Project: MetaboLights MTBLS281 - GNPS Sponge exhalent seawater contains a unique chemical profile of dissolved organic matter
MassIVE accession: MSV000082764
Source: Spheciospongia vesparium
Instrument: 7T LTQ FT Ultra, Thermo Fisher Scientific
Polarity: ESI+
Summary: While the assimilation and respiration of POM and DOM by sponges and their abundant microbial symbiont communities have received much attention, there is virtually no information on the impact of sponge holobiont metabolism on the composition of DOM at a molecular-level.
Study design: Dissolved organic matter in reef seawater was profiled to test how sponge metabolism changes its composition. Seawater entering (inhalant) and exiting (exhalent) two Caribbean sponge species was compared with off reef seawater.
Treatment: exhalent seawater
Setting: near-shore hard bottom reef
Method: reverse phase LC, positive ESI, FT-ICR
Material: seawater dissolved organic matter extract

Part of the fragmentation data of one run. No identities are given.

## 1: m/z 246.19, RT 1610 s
228.0783 → 100
229.1015 → 34
231.1176 → 23
203.1059 → 18
187.2341 → 18
202.0421 → 18
218.1897 → 18
204.2013 → 16
189.9920 → 14
200.0448 → 14
201.1729 → 13
215.1654 → 13
186.0681 → 13
217.2230 → 11
205.0369 → 10
189.1193 → 8
188.1849 → 8
164.1996 → 8

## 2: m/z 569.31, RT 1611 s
551.2967 → 100
526.2966 → 27
533.2444 → 21
550.5789 → 16
511.1992 → 13
509.2366 → 13
523.2480 → 12
365.3236 → 12
524.3375 → 12
541.4727 → 12
525.0970 → 10
409.2166 → 9
463.0791 → 9
489.5459 → 8
282.3135 → 8
537.0847 → 8
510.2211 → 8
512.0972 → 7

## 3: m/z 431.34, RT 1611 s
413.1390 → 100
414.2141 → 20
387.0963 → 11
388.0439 → 8
385.2111 → 6
395.1982 → 6
366.8998 → 5
386.3209 → 5
372.2738 → 5
371.1641 → 5
343.2003 → 4

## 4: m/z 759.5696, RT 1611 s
741.4257 → 100
740.8481 → 47
396.1978 → 43
613.5347 → 35
715.5858 → 35
355.2959 → 35
445.3792 → 34
742.1819 → 31
429.3333 → 30
658.7881 → 28
569.3397 → 28
656.8687 → 27
615.0557 → 27
327.1151 → 27
412.0269 → 27
457.2503 → 26
597.3593 → 25
419.4012 → 25

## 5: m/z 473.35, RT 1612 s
431.2689 → 100
413.2642 → 85
455.1245 → 55
430.1019 → 12
456.3121 → 12
437.3131 → 10
427.1999 → 8
385.1437 → 7
429.1901 → 7
412.1869 → 7
355.1702 → 6
454.0243 → 6
358.2854 → 5
222.2119 → 5
415.2072 → 5
432.0966 → 4
411.2224 → 4
328.1263 → 4

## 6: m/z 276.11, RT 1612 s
258.1148 → 100
248.0723 → 33
229.9621 → 27
232.1284 → 20
218.1695 → 19
258.9759 → 17
216.0677 → 15
244.0467 → 14
206.1416 → 11
230.9830 → 11
190.0434 → 11
191.9932 → 11
205.1124 → 10
175.0287 → 10
215.2190 → 9
204.1727 → 9
257.1292 → 8
234.2157 → 8

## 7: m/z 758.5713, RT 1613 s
740.3761 → 100
740.9540 → 59
613.4010 → 51
455.1238 → 45
638.2611 → 42
495.4099 → 41
677.4062 → 34
701.3336 → 30
545.1309 → 29
617.5431 → 29
478.2622 → 29
442.2501 → 27
468.8671 → 26
456.1897 → 25
588.1679 → 24
623.2401 → 23
731.2453 → 22
731.7477 → 21

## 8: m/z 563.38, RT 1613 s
545.2073 → 100
546.1774 → 56
505.2310 → 32
521.3618 → 21
527.2104 → 20
519.2009 → 18
518.2533 → 16
419.2232 → 14
528.1856 → 14
475.2364 → 13
516.9798 → 12
491.2142 → 12
483.3250 → 11
536.3144 → 10
377.1790 → 10
503.0640 → 9
520.1105 → 8
495.0049 → 8

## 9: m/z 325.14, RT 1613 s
142.8310 → 100
268.1453 → 91
307.0973 → 77
269.1311 → 55
281.1544 → 16
279.1013 → 14
280.1785 → 12
289.0993 → 12
307.9802 → 11
297.2215 → 10
282.1369 → 9
283.1381 → 8
251.1058 → 8
265.2299 → 8
306.1753 → 7
209.1898 → 6
267.0176 → 5
263.0966 → 4

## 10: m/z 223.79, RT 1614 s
205.0829 → 100
206.0201 → 74
182.8690 → 34
181.1035 → 21
178.1375 → 21
195.0144 → 18
196.1895 → 18
163.1758 → 17
177.1466 → 14
165.0591 → 14
166.1160 → 11
206.9817 → 11
181.9872 → 11
155.1370 → 9
152.0424 → 8
110.0655 → 8
168.0937 → 8
179.1885 → 8

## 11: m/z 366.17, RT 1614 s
348.1735 → 100
347.2131 → 62
349.1015 → 30
321.1128 → 24
337.1369 → 19
330.1680 → 19
322.2038 → 19
338.0415 → 18
301.2123 → 16
307.1504 → 15
320.1178 → 14
204.0677 → 14
339.2379 → 11
323.2424 → 11
306.1968 → 10
334.1209 → 9
319.2576 → 9
304.1323 → 8

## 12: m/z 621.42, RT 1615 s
603.1980 → 100
576.4305 → 38
604.1134 → 35
461.0933 → 27
319.0994 → 22
533.3054 → 22
580.7242 → 22
574.9847 → 21
593.3039 → 19
563.5015 → 18
522.1778 → 17
457.3561 → 16
545.5032 → 16
585.0723 → 14
594.2869 → 14
387.0317 → 14
389.3085 → 13
332.3429 → 13

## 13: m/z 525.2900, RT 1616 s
507.1742 → 100
481.1391 → 46
508.0887 → 35
497.2601 → 18
482.0439 → 17
489.1973 → 16
385.0844 → 14
463.1279 → 13
383.2545 → 13
506.3783 → 12
452.9377 → 10
382.2403 → 10
391.3826 → 10
457.2144 → 9
425.1203 → 8
458.3419 → 7
416.9623 → 7
343.1174 → 7

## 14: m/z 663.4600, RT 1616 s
607.2201 → 100
663.4550 → 50
551.1959 → 42
645.2990 → 19
463.0393 → 12
619.0336 → 12
603.3823 → 11
535.4464 → 8
617.6708 → 8
619.5396 → 7
361.3046 → 7
646.2286 → 7
627.3296 → 6
532.3632 → 5
581.4264 → 5
617.1067 → 5
475.3758 → 5
606.1407 → 4

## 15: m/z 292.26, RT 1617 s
219.1571 → 100
274.1498 → 68
275.0893 → 24
264.1253 → 14
246.1823 → 10
265.1237 → 8
247.2557 → 8
249.2049 → 8
232.1551 → 8
220.1955 → 7
248.0443 → 7
250.2612 → 6
230.1727 → 5
233.1374 → 5
203.0115 → 4
204.0709 → 4
222.2370 → 4

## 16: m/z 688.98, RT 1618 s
670.0905 → 100
671.3674 → 80
645.2112 → 43
629.2754 → 42
653.2546 → 31
616.1874 → 27
513.2175 → 25
670.8550 → 25
387.2031 → 23
658.2369 → 21
644.3264 → 21
627.3798 → 20
425.1819 → 19
309.6928 → 18
341.2595 → 17
652.6007 → 17
633.3292 → 17
355.2637 → 17

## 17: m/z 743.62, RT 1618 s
725.1658 → 100
683.2415 → 69
699.5511 → 48
715.5315 → 28
700.7050 → 26
707.0647 → 25
407.1248 → 25
333.3066 → 24
455.1418 → 23
316.1339 → 21
542.3672 → 20
409.1342 → 19
725.9634 → 19
593.1859 → 18
615.3694 → 18
629.3752 → 17
644.5378 → 17
430.9348 → 17

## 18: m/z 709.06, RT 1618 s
663.4393 → 100
689.9503 → 74
691.4091 → 73
581.2216 → 70
290.1311 → 61
547.0779 → 59
665.3954 → 58
597.1587 → 56
690.6124 → 56
673.0991 → 48
357.3851 → 42
652.1854 → 41
599.2150 → 39
373.2137 → 38
647.4709 → 37
641.4739 → 34
580.3986 → 34
571.1226 → 32

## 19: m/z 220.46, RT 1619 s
202.0839 → 100
203.0800 → 96
204.0770 → 40
179.0230 → 35
178.1153 → 26
176.0096 → 23
177.1248 → 21
135.9775 → 20
192.2282 → 19
193.1684 → 19
175.1171 → 17
205.0939 → 17
162.0421 → 14
190.1137 → 14
164.0360 → 12
160.9735 → 11
148.1434 → 11
191.1425 → 11

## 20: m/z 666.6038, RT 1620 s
648.2053 → 100
649.3044 → 60
622.3615 → 48
620.1005 → 34
610.6459 → 31
539.3713 → 31
623.2899 → 29
608.3285 → 25
607.3698 → 24
630.1949 → 23
566.1567 → 23
318.0706 → 22
521.2074 → 20
547.3674 → 20
520.3253 → 19
400.2494 → 18
328.9857 → 18
360.3407 → 18

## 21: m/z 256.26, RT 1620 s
238.1184 → 100
228.2298 → 36
214.0836 → 35
229.1311 → 32
102.1041 → 32
200.0816 → 30
88.0471 → 28
239.1884 → 26
213.2226 → 23
215.0249 → 23
241.0921 → 20
226.0205 → 14
210.2328 → 14
227.2442 → 13
196.1202 → 12
240.1673 → 12
211.0939 → 11
196.9946 → 11

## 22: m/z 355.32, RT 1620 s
314.2071 → 100
313.1936 → 74
337.0930 → 50
338.1020 → 33
331.1586 → 19
331.9994 → 18
296.1315 → 13
295.1379 → 12
312.0572 → 11
327.1236 → 11
311.0630 → 7
310.1901 → 7
309.1902 → 7
282.1713 → 6
328.3874 → 6
297.1689 → 6
209.8946 → 6
281.1744 → 5

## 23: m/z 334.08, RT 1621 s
316.1519 → 100
315.1697 → 51
288.1416 → 44
289.2120 → 31
306.2138 → 29
305.2374 → 23
272.0903 → 23
273.2797 → 14
317.1201 → 14
290.1895 → 14

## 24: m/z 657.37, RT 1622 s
639.2933 → 100
613.3521 → 72
529.1772 → 41
621.2909 → 39
642.4128 → 30
640.2936 → 30
545.3471 → 27
371.3900 → 25
595.1137 → 25
424.8309 → 24
525.3773 → 22
529.9542 → 22
615.3471 → 21
630.5798 → 21
544.1881 → 20
305.0316 → 19
378.1906 → 18
427.2753 → 18

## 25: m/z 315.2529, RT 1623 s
241.0112 → 100
185.0395 → 16
258.9720 → 9
297.0489 → 6

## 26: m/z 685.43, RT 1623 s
667.1696 → 100
605.5328 → 33
627.3973 → 32
641.5178 → 32
647.4985 → 29
648.9429 → 29
484.0724 → 26
646.2676 → 24
667.7325 → 23
628.7862 → 23
639.3581 → 22
642.4216 → 22
354.2806 → 22
640.3016 → 22
625.1536 → 21
649.6788 → 21
557.3168 → 20
315.0760 → 19

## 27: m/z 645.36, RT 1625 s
627.2766 → 100
626.6499 → 75
609.0744 → 64
601.2371 → 59
563.2149 → 37
628.0661 → 35
391.1504 → 28
583.3047 → 25
493.3925 → 25
333.1926 → 23
517.0075 → 23
565.4986 → 21
602.1763 → 20
385.4113 → 20
413.4003 → 20
513.4380 → 19
347.2177 → 19
585.2845 → 19

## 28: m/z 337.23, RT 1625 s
319.0333 → 100
320.1419 → 59
291.1665 → 37
309.2281 → 28
296.1921 → 28
295.2465 → 24
301.2042 → 17
292.9211 → 17
294.2502 → 17
292.0021 → 14
278.1017 → 13
308.3299 → 13
282.1455 → 11
277.0419 → 10
267.1764 → 10
322.1476 → 10
248.8709 → 9
310.0943 → 9

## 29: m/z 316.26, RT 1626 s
242.0442 → 100
298.1203 → 48
299.0763 → 26
241.0592 → 24
259.9833 → 18
185.9593 → 17
288.1718 → 16
270.1817 → 14
272.1873 → 11
273.2073 → 11
256.9910 → 8
259.0700 → 7
256.2613 → 7
271.1911 → 7
289.1792 → 6
274.1546 → 5
185.0528 → 5

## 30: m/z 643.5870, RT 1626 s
625.2429 → 100
626.3621 → 55
599.3903 → 51
569.1309 → 25
355.8460 → 24
615.3624 → 19
484.3368 → 19
564.9778 → 18
437.8512 → 17
472.4755 → 16
515.5357 → 15
605.1456 → 15
497.4488 → 15
375.4495 → 14
517.3381 → 14
611.1291 → 14
557.4001 → 13
310.1660 → 12

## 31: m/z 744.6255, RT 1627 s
700.1448 → 100
726.2290 → 85
708.5529 → 72
727.3387 → 43
479.0793 → 35
701.2271 → 35
641.6090 → 35
685.1934 → 28
422.9922 → 25
709.6712 → 24
439.2468 → 24
610.3878 → 23
617.3292 → 22
519.1997 → 21
702.6552 → 21
559.2939 → 20
655.5107 → 20
469.2247 → 19

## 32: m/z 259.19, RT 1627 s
241.0061 → 100
242.0464 → 21
231.0706 → 16
200.0739 → 13
229.0238 → 12
232.1477 → 11
200.9973 → 10
214.1446 → 10
217.1470 → 9
215.0034 → 7
218.0159 → 7
245.1970 → 7
216.2088 → 5
203.0844 → 5
230.1290 → 5
202.0729 → 5
243.0339 → 5
213.1659 → 5

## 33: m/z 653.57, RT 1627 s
636.2106 → 100
617.1891 → 82
635.4614 → 79
579.4380 → 42
612.5959 → 39
625.3633 → 39
606.7805 → 35
608.9262 → 33
592.8973 → 32
357.1460 → 26
529.2204 → 24
609.5360 → 23
508.2565 → 22
573.4947 → 21
395.0894 → 20
593.5992 → 20
409.3503 → 20
421.2696 → 19

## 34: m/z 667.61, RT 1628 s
649.2827 → 100
650.4135 → 77
624.1232 → 37
622.1649 → 33
623.0811 → 31
621.2728 → 30
551.2688 → 24
539.1490 → 21
631.2452 → 20
585.5947 → 19
373.2100 → 18
599.2468 → 17
316.1347 → 16
369.1483 → 16
303.0738 → 16
632.3462 → 15
609.2405 → 15
250.9935 → 14

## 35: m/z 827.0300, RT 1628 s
795.0453 → 100
808.4296 → 81
652.6204 → 76
762.3096 → 76
583.1414 → 75
621.3407 → 74
781.7991 → 62
808.9977 → 61
364.3604 → 61
510.8884 → 57
791.0969 → 52
381.0634 → 51
683.4742 → 50
463.3041 → 49
444.3311 → 47
473.1320 → 47
511.4393 → 45
461.7310 → 44

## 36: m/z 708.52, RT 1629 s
663.4415 → 100
690.2216 → 21
664.0385 → 14
691.2133 → 13
607.4031 → 12
428.2086 → 11
635.2571 → 11
634.4835 → 10
628.4188 → 10
680.1174 → 10
671.9421 → 9
584.1343 → 9
589.9492 → 9
371.9204 → 8
673.4566 → 8
625.3720 → 8
647.2574 → 8
470.1612 → 7

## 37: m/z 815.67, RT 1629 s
797.2260 → 100
379.1714 → 51
725.2096 → 50
504.7700 → 46
757.5974 → 44
527.2764 → 43
447.3237 → 42
464.0429 → 42
770.7166 → 41
373.1585 → 40
557.0476 → 38
797.7263 → 36
779.1998 → 35
281.1883 → 35
505.4282 → 34
507.1175 → 34
575.3643 → 34
402.0738 → 31

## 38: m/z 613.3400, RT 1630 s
595.2922 → 100
577.3699 → 31
596.1058 → 29
569.4397 → 26
570.3594 → 21
485.2111 → 19
414.4106 → 16
543.2500 → 15
584.2000 → 14
553.2705 → 13
481.3311 → 12
531.3994 → 12
484.1693 → 11
533.1805 → 11
576.3337 → 11
290.1955 → 11
305.1973 → 11
499.8805 → 10

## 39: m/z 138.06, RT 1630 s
110.1118 → 100
95.9144 → 96
96.9664 → 64
68.9498 → 34
119.8348 → 25
55.9675 → 19

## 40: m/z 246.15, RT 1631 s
228.0927 → 100
229.1263 → 29
204.1342 → 28
231.0495 → 26
215.1830 → 25
218.1020 → 25
186.1633 → 17
202.0789 → 15
203.0985 → 14
190.1891 → 14
201.1109 → 12
200.1699 → 12
216.0765 → 11
187.2015 → 10
188.1021 → 10
204.9968 → 9
175.0467 → 8
172.0678 → 6

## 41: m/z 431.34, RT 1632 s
413.2115 → 100
414.1204 → 25
387.0745 → 17
403.1603 → 12
388.1874 → 10
403.9362 → 8
385.3608 → 8
371.3918 → 7
369.2065 → 7
372.3318 → 7
399.2349 → 6
389.1307 → 5
373.1255 → 5
386.1254 → 4
414.9944 → 4

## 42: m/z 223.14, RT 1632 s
205.0635 → 100
206.1456 → 38
164.0824 → 30
204.2009 → 29
178.1666 → 24
179.1170 → 22
162.9853 → 21
192.1564 → 19
165.1548 → 19
149.1258 → 19
181.1069 → 16
177.0924 → 15
180.2140 → 12
194.2226 → 12
191.2235 → 11
196.1360 → 10
193.1508 → 10
182.1838 → 10

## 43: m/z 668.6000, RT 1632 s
650.0705 → 100
651.2075 → 94
541.4136 → 52
625.3311 → 44
632.0681 → 33
633.3243 → 25
640.2675 → 22
509.3205 → 22
623.5679 → 17
632.6246 → 17
318.3253 → 17
440.3158 → 16
617.3431 → 16
507.2749 → 15
346.2468 → 15
493.5285 → 14
278.2378 → 14
606.2598 → 14

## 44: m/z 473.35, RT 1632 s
413.2802 → 100
455.2187 → 58
431.2898 → 57
456.2498 → 26
429.2114 → 21
430.4593 → 19
428.2141 → 17
437.2534 → 12
427.2379 → 10
441.2599 → 10
445.2277 → 10
446.0715 → 9
357.2021 → 9
414.2200 → 9
411.2923 → 8
454.2324 → 8
327.1063 → 7
415.0038 → 7

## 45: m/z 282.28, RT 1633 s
265.2043 → 100
247.2216 → 75
264.1604 → 34
236.2096 → 15
254.1506 → 12
240.2067 → 11
163.0673 → 10
237.2186 → 9
135.0021 → 9
223.1398 → 8
191.0787 → 7
211.9698 → 7
241.0777 → 7
123.1289 → 6
222.1462 → 6
167.1483 → 6
238.0988 → 6
149.0537 → 6

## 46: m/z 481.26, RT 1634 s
463.1335 → 100
462.2113 → 45
464.0551 → 43
437.2802 → 40
453.2396 → 28
438.2734 → 22
436.2493 → 21
444.3061 → 18
418.3418 → 17
449.2556 → 15
445.1201 → 12
435.0828 → 10
411.9161 → 10
421.2762 → 10
419.3795 → 9
454.3619 → 9
366.3046 → 9
399.3008 → 8

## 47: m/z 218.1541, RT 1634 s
200.0523 → 100
190.1428 → 32
175.1812 → 32
176.0115 → 30
201.1252 → 29
168.0282 → 28
160.0741 → 22
125.9095 → 20
203.0711 → 19
172.0844 → 17
177.0531 → 16
174.1548 → 15
189.1971 → 13
109.1147 → 12
202.1885 → 12
186.0711 → 10
191.0475 → 9
188.2054 → 9

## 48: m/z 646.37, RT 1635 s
628.2260 → 100
627.3641 → 42
629.2895 → 42
600.3381 → 37
602.5527 → 30
617.8898 → 28
601.0790 → 25
587.2453 → 22
363.3597 → 21
519.3868 → 20
487.3710 → 17
529.0422 → 17
603.2373 → 16
543.4419 → 15
420.6688 → 14
604.1304 → 14
355.1358 → 13
610.3417 → 13

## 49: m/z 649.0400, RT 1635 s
630.2826 → 100
631.1797 → 95
613.3189 → 34
603.0768 → 26
348.4089 → 22
564.1777 → 22
595.0969 → 20
589.3421 → 20
569.4025 → 19
604.2950 → 18
357.2397 → 17
603.7274 → 16
505.4489 → 16
341.0035 → 16
490.3087 → 15
502.4630 → 14
639.7321 → 14
520.3812 → 13

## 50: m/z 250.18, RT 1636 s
232.0544 → 100
204.1568 → 21
208.0236 → 18
221.9967 → 17
233.1250 → 15
206.2568 → 15
191.1023 → 12
163.9438 → 11
190.1661 → 11
205.1454 → 10
214.1662 → 9
192.2160 → 8
178.0413 → 8
163.1122 → 8
180.1976 → 8
207.2356 → 7
176.0941 → 7
189.0914 → 6

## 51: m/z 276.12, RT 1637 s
258.1606 → 100
216.0518 → 25
230.1108 → 25
248.2361 → 20
232.1448 → 16
259.0931 → 16
257.1304 → 14
217.0946 → 14
231.0867 → 12
218.0704 → 12
234.2802 → 12
246.3050 → 11
240.1762 → 10
220.2008 → 10
188.0863 → 9
178.0574 → 9
202.0031 → 8
190.0074 → 7

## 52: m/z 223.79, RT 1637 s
205.0620 → 100
206.0094 → 95
182.8358 → 55
164.1207 → 37
194.9831 → 37
164.9721 → 36
181.9736 → 26
167.9539 → 23
207.0364 → 22
180.9962 → 20
177.9917 → 20
177.1205 → 20
162.9767 → 20
196.0182 → 19
179.2231 → 18
180.0047 → 13
153.9017 → 10
150.1128 → 10

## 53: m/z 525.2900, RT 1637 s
507.2157 → 100
481.3697 → 63
489.2957 → 29
508.2458 → 24
482.2305 → 20
480.2283 → 19
479.2847 → 19
498.0403 → 18
467.1386 → 17
463.2278 → 17
337.2135 → 13
480.7570 → 13
339.0614 → 12
295.2862 → 11
457.3481 → 11
357.2430 → 11
453.3267 → 9
465.7445 → 9

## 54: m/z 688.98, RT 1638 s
671.1760 → 100
670.2594 → 96
653.2823 → 50
609.5478 → 27
629.3725 → 24
645.4813 → 19
296.0474 → 17
575.2905 → 15
502.0232 → 14
543.1796 → 14
459.5177 → 14
627.2513 → 13
380.4388 → 13
619.8233 → 12
561.5808 → 12
480.9918 → 12
241.1164 → 12
485.4974 → 10

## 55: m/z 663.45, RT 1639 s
607.1613 → 100
551.1962 → 64
663.4557 → 14
645.5002 → 6
621.2714 → 4

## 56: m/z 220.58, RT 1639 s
203.0589 → 100
202.0305 → 89
177.9825 → 42
204.1039 → 40
192.1033 → 34
193.0823 → 33
176.9971 → 25
162.0873 → 21
160.9031 → 19
179.1468 → 16
165.1058 → 15
163.0826 → 15
175.9654 → 15
190.0722 → 14
191.1069 → 14
149.9780 → 14
174.0674 → 12
160.0907 → 11

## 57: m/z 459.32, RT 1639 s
441.2399 → 100
442.1089 → 76
415.1189 → 33
431.1351 → 27
414.3639 → 19
416.2493 → 19
400.2397 → 19
399.0901 → 18
357.2338 → 18
413.0507 → 17
327.1954 → 14
423.1541 → 13
402.1396 → 12
427.1806 → 12
401.1610 → 12
429.2347 → 11
440.2125 → 10
432.1548 → 10

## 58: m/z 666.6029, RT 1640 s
648.2341 → 100
610.3373 → 85
649.4520 → 64
623.2784 → 60
621.4711 → 54
638.8788 → 51
648.8528 → 49
638.1901 → 45
606.1364 → 43
625.6302 → 39
535.3672 → 39
538.2786 → 38
654.7659 → 36
542.4802 → 34
609.3649 → 34
521.4142 → 30
431.2686 → 28
435.1247 → 28

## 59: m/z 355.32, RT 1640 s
313.2016 → 100
314.2156 → 80
331.1024 → 25
332.0274 → 19
337.1317 → 14
295.1790 → 11
338.2162 → 9
296.1693 → 6
312.2351 → 4

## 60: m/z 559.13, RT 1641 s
540.1873 → 100
541.2098 → 87
515.3049 → 44
514.3278 → 42
523.2048 → 37
542.0731 → 37
431.1038 → 30
513.1221 → 29
531.3433 → 25
409.3141 → 17
500.1658 → 16
361.2903 → 15
459.3794 → 15
478.3897 → 14
470.2173 → 14
427.3537 → 13
499.3354 → 12
550.3116 → 12
